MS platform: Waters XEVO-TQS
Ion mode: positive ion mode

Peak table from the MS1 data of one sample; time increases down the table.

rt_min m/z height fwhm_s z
0.95 832.178 7.1e6 22 -
0.95 832.818 7.1e6 13 -
0.95 799.215 7.1e6 13 -
0.95 833.394 7.1e6 13 -
0.95 833.010 7.0e6 13 -
0.95 833.330 7.0e6 13 -
0.95 832.306 6.8e6 22 -
0.95 831.986 6.8e6 16 -
0.95 834.034 6.8e6 13 -
0.95 833.074 6.7e6 19 -
0.95 799.855 6.7e6 13 -
0.95 833.842 6.7e6 16 -
0.95 831.922 6.6e6 25 -
0.95 800.111 6.6e6 13 -
0.95 833.458 6.6e6 13 -
0.95 800.879 6.6e6 13 -
0.95 832.114 6.5e6 22 -
0.95 833.266 6.5e6 16 -
0.95 799.599 6.4e6 13 -
0.95 800.175 6.4e6 13 -
0.95 800.047 6.3e6 13 -
0.95 800.303 6.1e6 16 -
0.95 800.495 6.1e6 16 -
0.95 799.919 6.0e6 13 -
0.95 800.751 6.0e6 13 -
0.95 760.619 5.5e6 16 -
0.95 801.263 5.4e6 13 -
0.95 833.650 5.1e6 19 -
0.95 760.747 4.2e6 13 -
1.00 798.959 8.4e6 16 -
1.00 798.575 7.8e6 16 -
1.00 798.639 7.7e6 16 -
1.00 832.434 7.6e6 22 -
1.00 831.794 7.0e6 22 -
1.00 799.279 6.7e6 22 -
1.00 833.522 6.4e6 13 -
1.00 799.983 5.9e6 13 -
1.00 833.138 5.4e6 16 -
1.00 801.199 4.5e6 13 -
1.05 752.234 9.5e6 19 -
1.05 798.895 9.3e6 16 -
1.05 798.703 9.1e6 16 -
1.05 759.915 9.0e6 54 -
1.05 752.298 7.7e6 16 -
1.05 799.471 7.5e6 16 -
1.05 752.362 7.3e6 16 -
1.05 798.511 7.1e6 16 -
1.05 612.249 6.1e6 25 -
1.11 536.013 7.2e6 16 -
1.16 611.353 8.7e6 44 -
1.16 611.289 8.0e6 44 -
1.16 611.417 7.7e6 22 -
1.16 611.737 7.0e6 38 -
1.21 611.609 7.3e6 28 -
1.27 158.063 8.9e6 32 -
1.27 158.127 7.7e6 19 -
1.27 611.801 7.3e6 51 -
1.32 335.076 9.9e6 82 -
1.32 335.524 9.1e6 25 -
1.32 335.012 8.7e6 32 -
1.32 759.211 8.4e6 101 -
1.32 536.077 8.0e6 41 -
1.32 157.807 7.7e6 28 -
1.37 346.278 8.5e6 25 -
1.37 612.185 7.4e6 28 -
1.48 180.599 8.3e6 32 -
1.48 402.740 7.0e6 19 -
1.58 611.225 9.7e6 22 -
1.58 759.851 7.3e6 60 -
1.63 430.073 8.1e6 66 -
1.63 686.947 7.6e6 47 -
1.63 686.627 7.6e6 32 -
1.63 612.121 6.7e6 19 -
1.69 363.050 8.5e6 35 -
1.74 687.075 8.4e6 35 -
1.79 686.819 7.3e6 35 -
1.85 535.885 6.6e6 28 -
2.00 759.403 7.9e6 41 -
2.06 687.011 8.5e6 25 -
2.06 759.467 6.8e6 25 -
2.11 389.553 8.5e6 28 -
2.16 91.095 9.2e6 35 -
2.16 91.223 7.1e6 41 -
2.21 760.043 7.3e6 28 -
2.21 584.341 7.1e6 22 -
2.27 408.245 7.7e6 35 -
2.27 571.091 7.6e6 60 -
2.32 117.857 8.2e6 25 -
2.32 118.049 7.8e6 41 -
2.37 759.979 7.4e6 19 -
2.37 571.603 6.9e6 28 -
2.37 408.309 6.8e6 25 -
2.37 408.117 6.1e6 16 -
2.48 709.733 8.5e6 60 -
2.53 541.966 7.8e6 44 -
2.58 118.177 9.0e6 41 -
2.58 118.241 8.4e6 41 -
2.58 750.954 6.6e6 19 -
2.64 118.113 9.2e6 38 -
2.90 685.731 8.4e6 28 -
3.06 685.539 9.6e6 22 -
3.06 446.077 7.8e6 32 -
3.06 358.313 7.4e6 28 -
3.11 685.283 7.8e6 35 -
3.16 709.798 9.5e6 108 -
3.16 534.477 8.2e6 70 -
3.22 124.131 7.8e6 28 -
3.27 542.414 7.5e6 16 -
3.37 833.778 8.7e6 32 -
3.37 685.475 8.6e6 41 -
3.53 180.599 9.8e6 16 -
3.64 833.266 9.9e6 51 -
3.64 833.330 9.9e6 54 -
3.64 833.970 9.5e6 25 -
3.64 430.201 9.1e6 19 -
3.64 402.611 9.0e6 44 -
3.64 833.650 8.9e6 41 -
3.64 760.555 8.6e6 19 -
3.69 754.346 8.5e6 28 -
3.69 709.669 7.9e6 95 -
3.85 326.561 7.2e6 111 -
3.85 488.581 7.0e6 28 -
3.85 326.626 6.3e6 60 -
3.90 584.341 7.7e6 22 -
3.90 798.831 6.4e6 25 -
3.90 754.090 5.9e6 32 -
3.95 430.521 7.3e6 25 -
4.01 334.884 6.4e6 44 -
4.06 117.665 8.5e6 28 -
4.06 485.700 7.7e6 38 -
4.06 489.669 6.6e6 28 -
4.06 362.858 6.3e6 47 -
4.06 325.921 6.2e6 28 -
4.06 496.262 5.6e6 32 -
4.11 798.959 7.2e6 57 -
4.17 798.255 7.1e6 32 -
4.17 540.430 7.1e6 22 -
4.22 362.922 6.4e6 25 -
4.22 542.158 5.8e6 47 -
4.22 389.104 5.8e6 32 -
4.27 118.433 9.2e6 63 -
4.27 140.393 7.9e6 25 -
4.27 430.201 7.1e6 25 -
4.27 389.297 6.4e6 44 -
4.27 798.127 6.2e6 35 -
4.27 488.645 5.9e6 35 -
4.32 570.003 7.8e6 142 -
4.32 798.447 6.9e6 28 -
4.32 759.275 6.7e6 22 -
4.38 180.535 9.3e6 32 -
4.38 569.939 7.1e6 60 -
4.43 139.497 7.6e6 28 -
4.43 759.531 6.3e6 16 -
4.53 268.562 8.3e6 79 -
4.53 181.367 6.3e6 35 -
4.59 542.350 5.5e6 32 -
4.64 488.517 7.3e6 28 -
4.64 542.222 7.3e6 35 -
4.64 584.213 7.1e6 76 -
4.69 759.851 7.4e6 111 -
4.69 402.611 7.0e6 28 -
4.69 622.682 6.7e6 28 -
4.69 389.040 6.0e6 25 -
4.75 388.784 7.5e6 32 -
4.75 798.767 7.1e6 44 -
4.75 540.302 6.0e6 51 -
4.85 606.296 5.6e6 25 -
4.85 584.085 5.6e6 38 -
4.90 684.706 8.0e6 44 -
4.96 534.669 6.8e6 51 -
5.01 759.275 7.5e6 28 -
5.01 562.449 7.1e6 19 -
5.01 628.251 6.9e6 28 -
5.01 683.490 6.3e6 35 -
5.01 446.525 6.3e6 19 -
5.06 759.723 6.7e6 16 -
5.11 239.754 8.7e6 161 -
5.11 750.826 6.7e6 22 -
5.11 628.379 5.7e6 16 -
5.17 799.023 6.6e6 63 -
5.22 570.707 5.8e6 19 -
5.22 518.218 5.3e6 22 -
5.33 750.698 6.5e6 47 -
5.33 584.405 6.5e6 32 -
5.33 799.151 6.2e6 25 -
5.38 540.174 7.2e6 73 -
5.38 577.620 6.4e6 44 -
5.43 684.771 7.2e6 54 -
5.54 798.703 8.3e6 206 -
5.54 684.963 7.1e6 35 -
5.54 798.959 6.9e6 47 -
5.59 584.469 7.0e6 57 -
5.59 584.085 6.6e6 32 -
5.59 562.321 6.5e6 60 -
5.64 683.490 8.6e6 127 -
5.64 540.430 7.9e6 22 -
5.69 750.890 8.7e6 73 -
5.75 750.762 8.0e6 196 -
5.75 540.366 7.6e6 28 -
5.80 540.302 8.2e6 47 -
